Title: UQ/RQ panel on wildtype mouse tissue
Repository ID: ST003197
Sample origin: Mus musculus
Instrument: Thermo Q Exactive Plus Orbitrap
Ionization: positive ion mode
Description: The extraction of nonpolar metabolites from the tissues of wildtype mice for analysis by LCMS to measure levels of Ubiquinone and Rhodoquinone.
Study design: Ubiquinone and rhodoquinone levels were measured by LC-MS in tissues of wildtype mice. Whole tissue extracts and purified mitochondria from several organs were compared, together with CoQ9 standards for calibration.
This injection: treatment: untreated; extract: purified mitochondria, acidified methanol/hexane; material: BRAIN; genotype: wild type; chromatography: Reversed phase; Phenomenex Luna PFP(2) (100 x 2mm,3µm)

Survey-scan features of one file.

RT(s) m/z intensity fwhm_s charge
584 605.548 6.5e5 3 1
584 649.518 6.3e5 4 1
584 702.543 5.6e5 3 -
584 824.436 3.2e5 3 -
584 757.588 2.7e5 3 -
584 825.456 2.5e5 2 -
584 867.457 2.4e5 1 -
584 804.026 2.4e5 2 -
584 819.492 2.4e5 2 -
584 805.020 2.1e5 2 -
584 785.462 2.1e5 1 -
584 872.473 1.9e5 2 -
584 850.978 1.7e5 3 -
584 746.571 5.5e6 3 1
584 895.463 4.3e5 2 1
584 770.560 3.1e5 1 1
584 817.542 2.9e5 2 -
584 862.489 2.5e5 1 -
584 744.561 2.5e5 3 -
584 852.490 2.4e5 3 -
584 797.005 2.3e5 2 -
584 931.466 2.3e5 3 1
584 844.454 2.1e5 3 -
584 760.874 1.7e5 12 -
584 852.977 1.7e5 1 -
584 780.590 3.7e6 4 -
584 812.605 5.7e5 6 -
584 857.954 3.4e5 2 1
584 784.993 3.4e5 3 1
584 804.462 3.4e5 3 -
584 720.564 3.3e5 6 1
584 870.460 2.8e5 2 -
584 841.987 2.7e5 2 -
584 655.563 2.4e5 3 -
584 813.672 2.4e5 3 -
584 874.479 2.2e5 3 -
584 875.491 2.1e5 2 -
584 718.547 2.1e5 5 -
584 831.462 2.0e5 3 -
584 779.588 1.9e5 3 -
584 892.461 7.4e5 3 -
584 864.503 3.8e5 3 2
584 828.488 3.4e5 2 2
584 856.482 2.7e5 1 -
584 820.012 2.5e5 2 -
584 866.485 2.1e5 1 -
584 874.727 1.7e5 6 -
584 766.534 5.5e6 19 -
584 880.510 7.2e5 3 -
584 853.480 3.5e5 1 -
584 829.985 3.2e5 2 -
584 759.599 3.0e5 3 -
584 843.447 2.5e5 1 -
584 845.461 2.5e5 2 -
584 814.531 2.4e5 1 -
584 855.983 2.4e5 3 2
584 893.957 2.1e5 1 1
584 884.532 2.0e5 5 -
584 741.526 2.0e6 17 -
584 893.461 1.4e6 2 1
584 812.518 3.4e5 0 -
584 856.962 2.6e5 2 -
584 794.558 2.2e5 2 -
584 861.451 2.1e5 4 -
584 848.965 2.0e5 2 -
584 871.464 1.9e5 1 2
584 849.967 1.9e5 2 -
584 783.019 1.8e5 2 -
584 847.968 1.7e5 3 -
585 868.450 2.0e5 1 -
585 827.527 1.9e5 1 -
585 760.808 1.7e5 2 1
585 770.519 2.2e5 1 -
586 610.335 2.4e5 5 1
586 785.599 1.7e5 2 -
586 740.523 4.2e6 17 -
586 767.540 1.7e6 57 -
586 759.622 2.4e5 3 -
586 749.531 6.6e6 43 -
586 806.572 1.8e6 19 1
586 772.600 2.0e5 5 -
586 813.699 2.9e5 2 -
586 748.527 1.4e7 45 -
586 706.538 3.4e5 62 -
587 742.529 5.3e5 15 -
587 813.524 2.4e5 1 -
587 816.698 1.7e5 17 -
587 607.505 3.0e5 17 -
588 813.679 2.8e5 8 -
588 836.541 9.9e6 77 1
589 813.544 2.7e5 8 -
589 759.622 1.9e5 2 -
591 600.508 2.7e5 30 -
591 885.541 2.0e5 2 -
591 838.419 1.7e5 9 -
592 890.461 3.7e5 14 1
592 850.473 2.2e5 11 -
593 813.526 2.2e5 7 -
594 941.484 2.0e5 12 -
594 913.444 1.8e5 11 -
595 813.699 2.1e5 3 -
596 813.544 2.3e5 1 -
597 813.678 2.2e5 1 -
598 813.700 2.3e5 2 -
601 757.555 8.8e5 4 -
601 918.544 6.4e5 3 1
601 805.559 4.1e5 4 -
601 812.540 5.4e5 23 -
601 828.560 3.2e5 4 -
601 892.524 3.1e5 3 1
601 814.519 1.7e5 5 -
601 782.568 7.0e6 36 -
601 756.551 2.0e6 4 -
601 859.529 8.9e5 8 -
601 796.542 6.9e5 2 -
601 850.561 4.5e5 2 1
601 797.525 3.8e5 2 -
601 754.543 3.7e5 3 1
601 824.548 2.5e5 3 1
601 804.556 8.1e5 4 -
601 830.569 4.6e5 3 1
602 770.506 1.8e6 5 1
602 909.545 5.8e5 5 1
602 792.482 4.7e5 1 1
602 788.499 3.5e5 3 1
602 907.523 3.1e5 4 1
602 818.506 2.1e5 1 1
602 802.578 1.9e5 3 -
602 903.496 1.7e5 2 -
602 783.572 3.3e6 36 -
602 832.586 8.4e5 17 1
602 881.511 6.3e5 4 1
602 880.504 5.0e5 4 -
602 860.527 4.1e5 22 -
602 813.540 2.8e5 8 -
602 858.523 1.4e6 4 -
602 796.522 6.8e5 1 -
602 786.502 2.9e5 1 -
603 876.563 4.3e5 45 1
603 903.573 1.7e5 1 -
603 902.587 3.6e5 2 -
603 799.542 4.3e5 3 1
603 772.508 4.6e5 4 1
604 798.538 9.7e5 3 -
604 786.489 3.3e5 3 1
604 874.490 2.7e5 6 1
606 890.463 1.9e5 21 -
606 626.522 2.9e5 62 -
606 813.680 2.3e5 8 -
607 902.576 3.4e5 8 -
609 813.679 2.5e5 2 -
609 625.518 6.3e5 67 -
609 813.524 1.9e5 4 -
611 813.699 2.6e5 5 -
612 813.547 1.9e5 2 -
612 813.680 2.6e5 2 -
613 812.545 3.7e5 5 -
614 813.678 2.6e5 1 -
614 774.541 4.8e6 60 -
614 813.699 2.6e5 1 -
616 902.578 3.2e5 4 -
616 813.679 3.1e5 4 -
616 812.545 3.6e5 2 -
617 903.585 1.8e5 52 -
617 775.544 2.4e6 59 -
619 716.523 3.5e5 47 -
619 812.544 3.8e5 5 1
620 812.594 4.1e5 40 -
621 813.700 2.6e5 2 -
621 814.668 1.8e5 12 -
622 759.579 3.9e5 21 -
622 717.524 1.7e5 41 -
622 813.547 2.0e5 2 -
622 813.525 1.7e5 1 -
624 813.680 2.6e5 1 -
624 813.547 2.0e5 1 -
624 902.583 2.9e5 1 -
625 902.573 3.1e5 9 -
625 813.699 2.4e5 2 -
626 759.561 4.1e5 2 -
627 813.680 2.6e5 6 -
627 812.545 3.6e5 6 -
629 759.579 4.0e5 1 -
629 813.547 2.0e5 8 -
630 902.571 2.8e5 35 -
633 813.679 2.6e5 2 -
633 813.525 1.7e5 1 -
635 812.544 3.4e5 2 -
635 813.679 2.8e5 22 -
636 813.548 2.0e5 23 -
640 779.547 2.2e5 49 -
641 778.546 4.6e5 52 -
644 812.544 3.4e5 1 -
644 724.528 4.6e6 39 1
644 813.699 2.4e5 1 -
646 609.523 2.2e5 26 -
646 770.500 1.7e5 6 -
649 750.542 6.9e6 33 1
649 812.560 3.3e5 2 -
649 777.559 4.7e5 46 -
